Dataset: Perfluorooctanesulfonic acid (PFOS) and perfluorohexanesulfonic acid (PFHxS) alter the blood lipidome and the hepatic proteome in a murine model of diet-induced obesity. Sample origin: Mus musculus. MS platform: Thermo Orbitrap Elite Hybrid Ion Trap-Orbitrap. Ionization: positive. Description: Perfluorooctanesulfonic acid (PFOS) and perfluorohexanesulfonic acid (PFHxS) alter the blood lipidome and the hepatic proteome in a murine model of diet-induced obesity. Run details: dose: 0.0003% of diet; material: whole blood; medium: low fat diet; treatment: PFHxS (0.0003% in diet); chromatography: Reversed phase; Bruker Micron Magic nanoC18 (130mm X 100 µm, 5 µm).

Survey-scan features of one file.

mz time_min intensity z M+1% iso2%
667.176 1.56 8.6e5 1 48 36
653.124 1.56 5.3e5 1 46 -
479.262 1.56 5.3e5 - - -
652.145 1.56 4.5e5 - - -
1230.298 1.56 4.1e5 - - -
873.200 1.56 3.9e5 - - -
912.214 1.56 3.0e5 - - -
1259.325 1.56 2.7e5 - - -
785.146 1.56 2.7e5 1 73 -
679.155 1.56 2.3e5 - - -
1204.311 1.56 1.8e5 - - -
1015.303 1.56 1.7e5 - - -
485.113 1.61 1.9e8 1 45 27
355.070 1.61 3.8e7 1 20 15
445.120 1.61 3.7e7 1 30 19
429.089 1.61 2.5e7 1 28 20
376.259 1.61 1.3e7 1 21 -
463.131 1.61 8.9e6 1 25 17
425.109 1.61 7.0e6 1 19 16
373.098 1.61 5.9e6 - - -
359.028 1.61 2.8e6 - - -
489.105 1.61 2.6e6 - - -
489.055 1.61 2.2e6 1 34 27
480.158 1.61 1.8e6 1 29 19
573.147 1.61 1.3e6 1 38 -
501.108 1.61 1.2e6 1 29 -
393.286 1.61 1.1e6 - - -
475.004 1.61 1.0e6 1 35 -
524.371 1.61 9.8e5 1 31 -
563.074 1.61 9.4e5 1 58 -
374.097 1.61 8.6e5 - - -
505.087 1.61 8.4e5 1 37 26
1005.221 1.61 6.9e5 1 99 96
387.193 1.61 6.8e5 - - -
358.066 1.61 6.6e5 - - -
579.106 1.61 5.8e5 1 45 -
549.022 1.61 5.1e5 1 44 -
431.068 1.61 4.9e5 - - -
449.114 1.61 4.6e5 - - -
637.093 1.61 4.5e5 1 49 -
361.025 1.61 4.4e5 - - -
647.165 1.61 4.4e5 - - -
401.984 1.61 3.5e5 - - -
934.221 1.61 3.2e5 - - -
1300.317 1.61 2.7e5 1 92 -
603.157 1.61 2.5e5 - - -
930.265 1.61 2.5e5 - - -
469.081 1.61 2.5e5 - - -
623.041 1.61 2.4e5 - - -
560.327 1.61 2.4e5 - - -
439.125 1.61 2.3e5 - - -
811.602 1.61 2.2e5 - - -
1065.248 1.61 2.1e5 - - -
753.174 1.61 1.9e5 - - -
520.333 1.61 1.8e5 - - -
499.128 1.66 9.2e6 1 28 17
610.184 1.66 3.5e6 1 44 26
913.193 1.66 2.6e6 1 81 58
980.277 1.66 9.8e5 1 79 -
987.212 1.66 9.0e5 1 85 65
521.118 1.66 8.2e5 1 46 34
1138.250 1.66 4.1e5 - - -
1008.217 1.66 3.9e5 - - -
710.148 1.66 3.8e5 1 57 -
455.120 1.66 3.5e5 - - -
745.593 1.66 3.3e5 - - -
1298.362 1.66 3.2e5 - - -
565.053 1.66 3.1e5 - - -
910.216 1.66 2.8e5 - - -
639.072 1.66 2.0e5 - - -
770.605 1.66 1.7e5 - - -
834.219 1.71 7.1e6 1 74 51
635.129 1.71 4.8e6 1 47 27
595.137 1.71 1.2e6 1 44 28
1063.251 1.71 8.0e5 - - -
1136.249 1.71 7.0e5 - - -
1294.362 1.71 5.2e5 - - -
906.259 1.71 4.8e5 1 85 -
1160.340 1.71 4.0e5 1 111 102
804.551 1.71 3.9e5 1 53 -
848.235 1.71 2.4e5 - - -
721.184 1.71 2.4e5 - - -
1072.306 1.76 5.0e7 1 101 98
1054.296 1.76 2.7e7 1 102 93
1146.325 1.76 1.1e7 1 104 101
924.269 1.76 1.0e7 1 79 66
908.238 1.76 9.0e6 1 81 63
1221.344 1.76 6.1e6 1 94 64
1220.343 1.76 5.0e6 - - -
1130.293 1.76 2.6e6 1 97 88
1000.267 1.76 7.4e5 1 79 91
1295.363 1.76 7.4e5 1 91 63
774.253 1.76 7.3e5 1 72 28
1012.304 1.76 4.7e5 1 88 70
810.599 1.76 4.6e5 - - -
686.218 1.76 3.6e5 1 63 -
727.143 1.76 3.2e5 - - -
832.240 1.76 3.2e5 - - -
1234.359 1.76 2.5e5 1 86 99
768.551 1.76 2.3e5 - - -
674.289 1.76 1.9e5 - - -
1368.382 1.76 1.6e5 - - -
998.288 1.82 1.2e7 1 89 72
776.232 1.82 8.4e6 1 62 42
982.256 1.82 3.5e6 1 91 71
1086.321 1.82 1.5e6 1 98 87
494.173 1.82 1.2e6 1 26 -
642.210 1.82 9.9e5 1 48 29
716.229 1.82 6.0e5 1 54 38
709.148 1.82 6.0e5 - - -
687.182 1.82 5.4e5 1 61 -
864.266 1.82 4.8e5 1 67 58
693.208 1.82 4.5e5 2 83 -
938.285 1.82 4.4e5 1 93 69
546.353 1.82 4.0e5 - - -
471.061 1.82 3.8e5 - - -
611.168 1.82 3.6e5 - - -
839.213 1.82 3.6e5 - - -
539.146 1.82 3.5e5 - - -
809.587 1.82 3.3e5 - - -
730.218 1.82 3.1e5 2 103 -
833.241 1.82 2.7e5 - - -
733.195 1.82 2.7e5 2 122 -
669.334 1.82 2.5e5 - - -
1369.381 1.82 2.2e5 1 96 94
696.186 1.82 2.2e5 2 126 -
760.201 1.89 2.6e7 1 70 46
850.251 1.89 2.0e7 1 77 55
628.195 1.89 8.0e6 1 46 29
702.213 1.89 5.6e6 1 52 34
556.173 1.89 1.8e6 - - -
568.191 1.89 1.6e6 1 34 -
575.126 1.89 1.4e6 1 44 -
545.079 1.89 7.3e5 1 42 -
790.247 1.89 4.2e5 1 58 48
477.146 1.89 3.9e5 - - -
535.134 1.89 3.6e5 - - -
648.166 1.89 2.5e5 - - -
1205.312 1.89 2.4e5 - - -
996.309 1.89 2.3e5 - - -
780.551 1.93 4.0e5 - - -
649.145 1.93 2.6e5 - - -
487.093 1.93 2.1e5 - - -
765.156 1.99 6.4e6 1 65 44
539.210 1.99 4.6e5 - - -
604.354 1.99 3.1e5 - - -
648.380 1.99 2.7e5 - - -
692.406 1.99 2.1e5 - - -
625.246 1.99 2.0e5 - - -
564.358 1.99 1.9e5 - - -
471.097 1.99 1.6e5 - - -
559.131 2.04 3.5e7 1 46 27
554.176 2.04 8.9e6 1 35 -
537.149 2.04 1.4e6 1 37 -
557.172 2.04 6.0e5 1 36 -
575.143 2.04 3.7e5 - - -
570.188 2.04 3.6e5 - - -
395.062 2.04 3.3e5 - - -
534.254 2.04 2.8e5 - - -
770.151 2.04 2.3e5 - - -
543.100 2.04 1.9e5 - - -
649.161 2.04 1.7e5 - - -
547.118 2.09 2.9e6 2 96 -
584.127 2.09 9.2e5 2 107 -
621.136 2.09 9.0e5 2 100 -
538.112 2.09 7.9e5 2 82 -
529.139 2.09 6.4e5 1 33 -
436.089 2.09 5.5e5 2 53 -
510.108 2.09 5.2e5 2 101 -
391.064 2.09 4.9e5 2 46 -
465.083 2.09 3.5e5 - - -
473.599 2.09 2.9e5 - - -
473.099 2.09 2.9e5 - - -
502.093 2.09 1.9e5 - - -
575.096 2.16 9.1e5 1 37 26
501.078 2.16 6.6e5 1 27 -
427.059 2.16 2.6e5 - - -
621.102 2.16 2.2e5 - - -
353.040 2.22 1.0e5 - - -
379.121 2.28 1.2e5 - - -
385.117 2.28 1.2e5 - - -
351.091 2.28 9.5e4 - - -
388.196 2.28 7.1e4 - - -
409.163 2.28 5.4e4 - - -
409.175 2.35 1.0e6 1 15 -
478.329 2.35 2.6e5 1 19 -
378.266 2.35 1.6e5 - - -
365.105 2.35 1.6e5 - - -
423.148 2.35 3.5e4 - - -
415.254 2.35 2.8e4 - - -
393.297 2.62 2.5e4 1 19 -
1072.307 2.93 5.7e4 1 97 86
850.251 2.93 2.8e4 1 64 52
536.165 3.06 5.3e4 1 33 22
462.147 3.06 2.4e4 1 25 19
1037.270 3.30 4.5e4 1 95 85
1037.270 4.63 2.4e4 1 96 81
604.354 21.43 4.1e4 1 28 5
587.327 21.43 3.4e4 1 25 6
609.309 21.43 2.2e4 1 29 6
648.380 22.01 4.7e4 1 29 6
631.353 22.01 3.2e4 1 27 5
653.335 22.01 2.1e4 1 29 6
608.385 22.15 2.2e4 1 28 6
692.406 22.55 2.7e4 1 32 7
545.317 24.47 2.1e4 2 50 -
567.330 24.79 2.9e4 2 60 -
589.343 25.06 3.5e4 2 58 -
611.356 25.32 3.5e4 2 59 -
633.369 25.53 3.0e4 2 60 -
655.382 25.79 2.4e4 2 59 -
523.114 30.08 2.4e4 1 32 7
462.147 32.09 2.9e4 - - -
446.119 32.97 4.0e4 1 8 14
447.117 32.97 2.9e4 1 20 -
536.165 33.01 6.6e4 1 34 22
519.139 33.01 5.9e4 - - -
610.184 33.22 3.6e4 1 46 29
503.108 33.24 5.9e4 - - -
393.298 33.46 5.6e4 1 19 2
467.102 33.51 7.6e4 1 24 -
361.025 33.71 2.4e4 - - -
359.028 33.84 1.4e5 1 22 1
415.051 33.84 7.3e4 1 16 12
399.245 34.10 1.7e5 - - -
413.074 34.10 5.6e4 - - -
441.152 34.10 4.7e4 1 18 -
463.130 34.22 2.9e4 1 24 17
411.094 34.50 7.0e5 1 37 19
485.112 34.50 6.9e5 1 42 24
561.110 34.50 2.6e4 1 33 22
425.157 34.61 8.2e4 1 17 -
504.118 34.69 2.4e4 1 27 -
427.186 34.87 4.7e5 1 20 2
405.204 34.87 2.2e5 1 18 2
415.051 35.11 7.3e4 1 18 11
554.175 35.18 3.8e4 1 39 23
559.130 35.28 4.2e5 1 49 28
533.096 35.33 2.6e4 1 24 -
425.157 35.39 1.4e5 1 19 -
427.192 35.44 9.2e4 1 22 -
409.163 35.52 3.4e5 1 23 -
387.181 35.52 4.1e4 1 17 -
376.259 36.02 6.7e6 1 25 3
398.241 36.02 2.4e6 1 25 2
393.286 36.02 5.8e4 1 17 2
773.491 36.02 4.2e4 1 40 10
419.240 36.15 4.8e4 1 18 -
616.175 36.23 5.4e4 1 31 6
423.142 36.39 2.7e4 1 17 -
513.230 36.45 8.9e4 1 15 -
411.121 36.45 2.5e4 1 21 -
409.175 36.59 1.8e6 1 21 2
387.193 36.59 1.4e6 1 21 2
461.212 36.59 2.4e4 1 16 -
453.173 36.70 8.9e4 1 14 -
437.193 36.72 2.0e5 1 21 2
415.211 36.72 4.0e4 1 19 -
506.360 36.76 3.6e4 1 23 -
524.370 36.78 4.8e4 1 22 -
413.074 36.82 1.4e5 1 17 12
373.256 36.91 2.2e4 - - -
605.549 36.93 2.2e4 1 40 9
539.210 37.05 3.9e5 1 25 3
534.254 37.05 4.1e4 1 22 -
517.227 37.05 2.9e4 1 18 -
489.069 37.12 2.3e4 - - -
371.017 37.16 3.3e4 - - -
359.239 37.16 2.9e4 - - -
599.266 37.23 2.4e4 1 32 -
625.245 37.61 5.2e4 1 25 -
559.131 37.76 8.5e5 1 51 35
554.176 37.83 4.2e4 1 32 20
562.128 37.88 6.7e4 - - -
355.070 38.06 4.3e6 - - -
413.074 38.25 2.9e4 1 17 -
487.092 38.46 1.6e5 1 27 -
485.113 38.79 1.2e6 1 42 27
487.093 39.00 1.9e5 1 27 15
577.133 39.11 1.1e5 1 23 4
421.233 39.18 3.8e4 1 14 -
399.251 39.18 2.3e4 1 16 -
411.094 39.49 2.0e6 1 36 22
389.112 39.49 5.7e4 1 19 13
487.093 39.82 4.9e4 - - -
561.110 40.44 2.2e5 1 31 19
469.081 40.44 9.6e4 1 19 13
521.117 40.44 3.9e4 1 34 18
463.130 40.44 3.4e4 1 20 18
447.100 40.44 2.6e4 1 23 17
352.340 40.70 1.7e5 1 12 -
359.028 40.89 2.1e5 - - -
760.584 40.89 1.5e5 1 40 9
786.599 40.89 4.0e4 1 42 -
635.128 40.89 3.3e4 1 49 -
402.964 40.89 3.2e4 1 21 19
361.024 40.89 3.0e4 1 15 -
788.615 40.89 2.7e4 1 50 15
477.000 40.89 2.2e4 - - -
446.121 41.06 1.9e5 - - -
447.117 41.06 9.3e4 1 16 6
360.027 41.11 3.5e4 - - -
889.231 41.18 6.1e4 1 82 65
1037.268 41.22 2.9e5 1 101 96
964.250 41.22 6.7e4 1 77 49
963.250 41.22 6.5e4 - - -
1111.286 41.22 6.1e4 1 111 100
1185.305 41.22 5.0e4 1 106 107
741.194 41.22 2.8e4 1 68 40
760.199 41.22 2.7e4 1 66 45
1072.305 41.22 2.5e4 1 91 89
519.138 41.43 6.4e4 1 32 21
637.305 41.72 1.3e5 1 31 6
581.242 41.72 5.2e4 1 27 3
525.179 41.72 2.5e4 1 22 -
400.985 41.76 2.4e5 1 24 17
489.055 41.76 2.3e5 1 30 15
352.340 41.76 1.7e5 1 12 -
475.003 41.76 1.2e5 1 26 -
549.021 41.76 3.5e4 - - -
446.121 42.01 2.2e5 - - -
447.117 42.01 1.1e5 - - -
469.313 42.01 5.6e4 1 21 -
593.156 42.01 2.8e4 1 42 25
432.086 42.18 2.7e5 1 4 -
633.149 42.18 2.5e5 1 39 21
577.125 42.18 5.8e4 1 46 30
425.288 42.18 4.4e4 1 16 -
1185.307 42.18 3.7e4 1 114 -
361.024 42.18 2.8e4 - - -
418.996 42.18 2.5e4 1 23 17
559.131 42.54 4.5e5 1 47 23
374.097 42.61 4.8e4 - - -
816.213 42.88 6.4e4 - - -
352.340 43.08 3.6e5 1 13 1
760.584 43.08 9.3e4 1 41 9
639.627 43.08 3.9e4 1 42 6
855.205 43.08 2.8e4 1 75 54
786.599 43.08 2.3e4 1 48 -
369.352 43.08 2.2e4 1 26 -
469.081 43.15 1.3e5 1 22 14
709.147 43.15 7.5e4 1 50 37
667.175 43.15 7.4e4 - - -
447.100 43.15 4.1e4 1 24 20
543.099 43.23 8.1e4 1 33 19
1037.269 43.47 4.8e5 1 98 91
635.147 43.47 4.4e5 - - -
577.125 43.47 2.1e5 1 41 24
418.996 43.47 6.4e4 1 27 19
367.992 43.47 5.2e4 1 21 12
1077.261 43.47 4.4e4 1 93 89
1021.237 43.47 3.1e4 1 101 83
373.103 43.47 2.9e4 - - -
799.181 43.47 2.4e4 1 82 56
1043.264 43.47 2.4e4 - - -
786.599 43.47 2.4e4 1 57 -
1190.303 43.47 2.3e4 - - -
638.092 43.47 2.3e4 - - -
725.162 43.47 2.2e4 - - -
689.156 43.67 3.3e4 1 56 -
521.117 43.74 5.8e4 1 35 21
684.202 44.04 1.7e5 - - -
686.199 44.04 6.2e4 - - -
537.534 44.27 9.2e4 1 35 -
363.250 44.33 4.3e4 1 17 -
633.149 44.41 1.1e6 1 53 31
358.067 44.41 7.6e5 1 3 1
373.098 44.41 5.8e5 - - -
577.125 44.41 1.7e5 1 38 23
593.157 44.41 1.5e5 1 45 25
359.063 44.41 1.5e5 1 3 2
628.193 44.41 7.3e4 1 47 30
374.097 44.41 6.5e4 1 9 4
375.095 44.41 2.5e4 1 9 -
543.099 44.67 1.0e5 1 28 20
689.157 44.67 5.2e4 1 53 36
999.287 44.67 4.6e4 - - -
463.130 44.98 2.3e4 1 29 -
667.175 45.04 7.1e5 1 57 35
965.249 45.11 1.1e6 1 59 26
1037.268 45.11 7.3e5 1 97 92
651.144 45.11 5.4e5 1 53 31
352.340 45.11 4.6e5 - - -
537.535 45.11 3.2e5 1 28 4
815.212 45.11 2.5e5 1 68 51
577.125 45.11 1.8e5 1 42 -
1113.285 45.11 1.8e5 - - -
947.218 45.11 1.1e5 1 86 67
783.165 45.11 9.9e4 1 58 48
1189.303 45.11 7.3e4 1 51 -
1115.284 45.11 7.0e4 - - -
725.162 45.11 7.0e4 1 57 34
855.204 45.11 5.5e4 1 84 61
653.123 45.11 5.1e4 1 54 42
799.180 45.11 4.6e4 1 67 51
1021.237 45.11 4.2e4 1 87 79
1261.324 45.11 3.8e4 1 73 -
873.199 45.11 3.4e4 1 75 60
788.615 45.11 3.3e4 1 42 -
850.249 45.11 3.2e4 1 72 60
